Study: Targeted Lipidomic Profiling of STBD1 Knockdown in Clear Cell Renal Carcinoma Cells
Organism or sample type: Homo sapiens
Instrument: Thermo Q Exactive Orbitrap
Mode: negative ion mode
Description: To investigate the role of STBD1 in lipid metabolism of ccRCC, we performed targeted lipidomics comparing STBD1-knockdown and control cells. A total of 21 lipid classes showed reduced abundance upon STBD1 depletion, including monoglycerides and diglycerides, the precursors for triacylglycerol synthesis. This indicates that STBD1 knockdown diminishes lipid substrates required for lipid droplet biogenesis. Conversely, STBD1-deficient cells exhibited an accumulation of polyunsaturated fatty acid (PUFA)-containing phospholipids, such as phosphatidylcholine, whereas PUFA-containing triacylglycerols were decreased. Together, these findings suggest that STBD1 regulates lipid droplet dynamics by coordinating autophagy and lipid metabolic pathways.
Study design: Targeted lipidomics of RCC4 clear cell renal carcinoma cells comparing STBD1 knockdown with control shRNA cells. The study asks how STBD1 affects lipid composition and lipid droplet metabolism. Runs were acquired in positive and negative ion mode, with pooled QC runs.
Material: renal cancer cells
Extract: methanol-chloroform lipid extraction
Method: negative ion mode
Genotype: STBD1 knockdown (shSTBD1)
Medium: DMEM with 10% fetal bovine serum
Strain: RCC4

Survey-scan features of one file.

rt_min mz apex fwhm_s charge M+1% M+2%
0.03 350.8671 1.3e5 3 - - -
0.03 256.9395 1.1e5 6 - - -
0.03 259.7831 2.4e4 6 - - -
0.04 234.8556 6.2e4 2 - - -
0.04 244.8845 5.0e4 10 - - -
0.04 222.7645 4.8e4 16 - - -
0.04 224.7626 3.3e4 9 - - -
0.04 204.9231 2.2e4 10 - - -
0.04 228.9443 2.9e4 13 - - -
0.04 226.9098 2.3e4 19 - - -
0.07 370.8389 1.6e5 8 - - -
0.07 323.8493 5.9e4 10 - - -
0.07 210.8837 4.1e4 12 - - -
0.07 353.8123 3.0e4 8 - - -
0.07 223.9114 2.5e4 14 - - -
0.07 283.9585 2.5e4 4 - - -
0.07 311.8520 2.2e4 10 - - -
0.07 612.7500 2.0e4 6 - - -
0.07 330.8267 2.0e4 13 - - -
0.07 342.8532 1.9e4 9 - - -
0.07 290.8037 1.8e4 12 - - -
0.07 238.9731 1.5e4 12 - - -
0.09 314.8177 8.5e4 8 - - -
0.09 308.8567 5.5e4 8 - - -
0.09 421.8364 3.9e4 7 - - -
0.09 640.7013 2.2e4 10 - - -
0.09 531.7567 1.8e4 13 - - -
0.09 525.7699 1.7e4 11 - - -
0.12 308.7696 2.4e4 10 - - -
0.12 669.7042 1.9e4 12 - - -
0.15 216.8767 1.0e5 13 - - -
0.15 406.8470 3.0e4 16 - - -
0.15 295.2279 2.4e4 8 - - -
0.15 692.6941 2.0e4 10 - - -
0.15 347.8167 2.0e4 10 - - -
0.15 299.9608 2.0e4 11 - - -
0.15 319.7991 1.7e4 6 - - -
0.15 219.9341 1.6e4 13 - - -
0.15 292.8965 1.5e4 7 - - -
0.18 243.8992 2.4e4 20 - - -
0.18 243.8370 1.5e4 8 - - -
0.20 464.8027 1.9e4 13 - - -
0.20 208.9729 1.8e4 6 - - -
0.20 215.1650 1.6e4 18 - - -
0.20 270.2157 1.5e4 13 - - -
0.20 248.8869 1.3e4 10 - - -
0.23 394.8908 9.9e4 13 - - -
0.23 206.7887 2.9e4 14 - - -
0.23 411.8812 2.7e4 17 - - -
0.23 511.8187 2.1e4 10 - - -
0.23 608.8089 2.0e4 11 - - -
0.23 488.8284 1.6e4 10 - - -
0.23 462.8787 1.4e4 8 - - -
0.23 281.2122 1.3e4 11 - - -
0.26 396.8914 2.5e4 11 - - -
0.26 204.7912 2.2e4 10 - - -
0.26 542.8225 2.1e4 10 - - -
0.26 267.8482 2.1e4 10 - - -
0.26 456.8618 2.0e4 8 - - -
0.26 242.9434 1.6e4 8 - - -
0.28 209.8334 1.1e5 8 - - -
0.28 219.8451 7.6e4 11 - - -
0.28 221.8423 5.6e4 10 - - -
0.28 251.7868 4.5e4 8 - - -
0.28 261.8158 4.0e4 10 - - -
0.28 265.8510 2.9e4 6 - - -
0.28 233.9145 2.8e4 8 - - -
0.28 255.8222 2.6e4 8 - - -
0.28 214.7830 2.3e4 5 - - -
0.28 248.9865 2.2e4 10 - - -
0.28 203.8441 2.0e4 8 - - -
0.28 245.8949 1.4e4 10 - - -
0.31 221.8885 5.2e4 8 - - -
0.31 219.8915 4.3e4 11 - - -
0.31 249.7890 2.4e4 11 - - -
0.31 253.7841 1.6e4 10 - - -
0.31 378.9183 1.3e4 8 - - -
0.34 353.9268 1.0e5 18 - - -
0.34 235.8270 5.3e4 14 - - -
0.34 355.9238 3.8e4 10 - - -
0.34 287.8532 3.8e4 24 - - -
0.34 206.8240 3.3e4 11 - - -
0.34 229.7924 3.1e4 24 - - -
0.34 229.9009 2.8e4 22 - - -
0.34 341.8718 2.7e4 11 - - -
0.34 349.9039 1.9e4 11 - - -
0.34 333.8404 1.9e4 8 - - -
0.34 222.8298 1.6e4 14 - - -
0.36 227.7952 1.6e5 29 - - -
0.36 343.8980 1.0e5 26 - - -
0.36 243.9530 9.3e4 24 - - -
0.36 345.8951 7.3e4 24 - - -
0.36 243.9060 7.0e4 22 - - -
0.36 339.8748 6.3e4 10 - - -
0.36 285.8561 5.4e4 11 - - -
0.36 285.2073 3.3e4 26 - - -
0.36 223.8032 3.1e4 24 - - -
0.36 238.8915 2.6e4 26 - - -
0.39 363.9558 5.1e4 14 - - -
0.39 213.9184 3.2e4 19 - - -
0.39 243.1237 1.9e4 22 - - -
0.39 327.2179 1.9e4 8 - - -
0.39 271.8042 1.8e4 8 - - -
0.42 228.8535 1.4e5 22 - - -
0.42 453.8523 1.2e5 22 - - -
0.42 455.8493 4.7e4 22 - - -
0.42 463.8807 3.4e4 17 - - -
0.42 577.8579 3.3e4 19 - - -
0.42 215.8167 3.3e4 19 - - -
0.42 403.8799 3.0e4 21 - - -
0.42 451.8568 3.0e4 21 - - -
0.42 297.7336 2.7e4 11 - - -
0.42 465.9090 2.5e4 17 - - -
0.42 275.8959 2.4e4 11 - - -
0.42 328.7791 2.1e4 19 - - -
0.42 291.7630 2.1e4 13 - - -
0.42 294.8699 2.1e4 18 - - -
0.42 211.0972 1.9e4 19 - - -
0.42 299.2229 1.6e4 11 - - -
0.42 400.8873 1.4e4 16 - - -
0.42 348.8985 1.3e4 10 - - -
0.44 287.9036 1.5e5 22 - - -
0.44 592.9111 3.5e4 14 - - -
0.44 323.7290 3.1e4 19 - - -
0.44 361.8054 2.9e4 17 - - -
0.44 363.8036 1.5e4 19 - - -
0.47 301.9557 3.9e4 22 - - -
0.47 229.8537 3.6e4 21 - - -
0.47 375.8285 3.2e4 21 - - -
0.47 519.8006 3.0e4 19 - - -
0.47 321.7681 2.4e4 14 - - -
0.47 200.8443 2.1e4 21 - - -
0.47 449.7298 1.9e4 16 - - -
0.50 297.7819 1.5e5 17 1 26 18
0.50 216.8458 8.8e4 22 - - -
0.50 244.8486 7.3e4 19 - - -
0.50 359.8262 7.1e4 17 - - -
0.50 293.8697 6.5e4 21 - - -
0.50 274.8958 5.7e4 22 - - -
0.50 284.7895 5.5e4 16 - - -
0.50 416.8822 5.0e4 17 - - -
0.50 468.9050 4.6e4 21 - - -
0.50 515.8063 3.6e4 17 - - -
0.50 365.7642 3.5e4 22 - - -
0.50 349.8048 3.4e4 17 - - -
0.50 395.7923 2.9e4 17 - - -
0.50 399.7019 2.6e4 14 - - -
0.50 394.7952 2.3e4 11 - - -
0.50 522.9047 2.3e4 18 - - -
0.50 257.8567 2.2e4 16 - - -
0.50 456.8500 2.1e4 21 - - -
0.50 516.8081 2.0e4 18 - - -
0.50 255.1600 2.0e4 35 - - -
0.50 367.7619 2.0e4 21 - - -
0.50 545.7458 1.8e4 11 - - -
0.50 307.7226 1.7e4 19 - - -
0.50 215.0923 1.7e4 24 - - -
0.50 289.1294 1.4e4 18 - - -
0.52 325.7239 1.5e5 19 1 33 66
0.52 385.8860 1.3e5 17 1 36 15
0.52 243.9136 1.3e5 21 - - -
0.52 219.8324 9.9e4 24 - - -
0.52 342.8311 6.8e4 17 1 38 -
0.52 469.9014 6.0e4 21 1 48 -
0.52 218.8247 5.8e4 22 - - -
0.52 229.8614 5.8e4 22 - - -
0.52 691.8350 5.4e4 14 1 69 31
0.52 313.8366 5.0e4 21 - - -
0.52 489.7702 4.3e4 19 - - -
0.52 403.8238 4.3e4 19 - - -
0.52 237.8171 3.4e4 19 - - -
0.52 316.6989 2.8e4 21 - - -
0.52 281.7871 2.7e4 19 - - -
0.52 288.9336 2.6e4 21 - - -
0.52 371.8341 2.5e4 14 - - -
0.52 285.7803 2.4e4 13 - - -
0.52 343.8518 2.4e4 11 - - -
0.52 471.8115 2.4e4 14 - - -
0.52 357.8335 2.2e4 21 - - -
0.52 316.7791 2.1e4 19 - - -
0.52 419.7432 2.1e4 21 - - -
0.52 230.8616 2.0e4 18 - - -
0.52 217.8383 2.0e4 21 - - -
0.52 332.8438 1.7e4 22 - - -
0.52 344.8987 1.6e4 21 - - -
0.55 517.8010 1.4e5 17 1 49 -
0.55 260.8990 1.2e5 19 - - -
0.55 441.8285 1.1e5 19 1 24 -
0.55 298.7899 9.7e4 16 - - -
0.55 447.8172 9.3e4 19 1 34 -
0.55 565.8348 9.0e4 16 1 34 -
0.55 302.7829 7.9e4 17 - - -
0.55 277.8748 7.7e4 21 - - -
0.55 284.7817 6.7e4 17 - - -
0.55 454.8530 4.9e4 19 - - -
0.55 477.9327 4.4e4 22 1 49 -
0.55 426.8133 4.3e4 21 - - -
0.55 487.7729 4.2e4 14 - - -
0.55 267.7868 3.6e4 19 - - -
0.55 360.8251 3.5e4 10 - - -
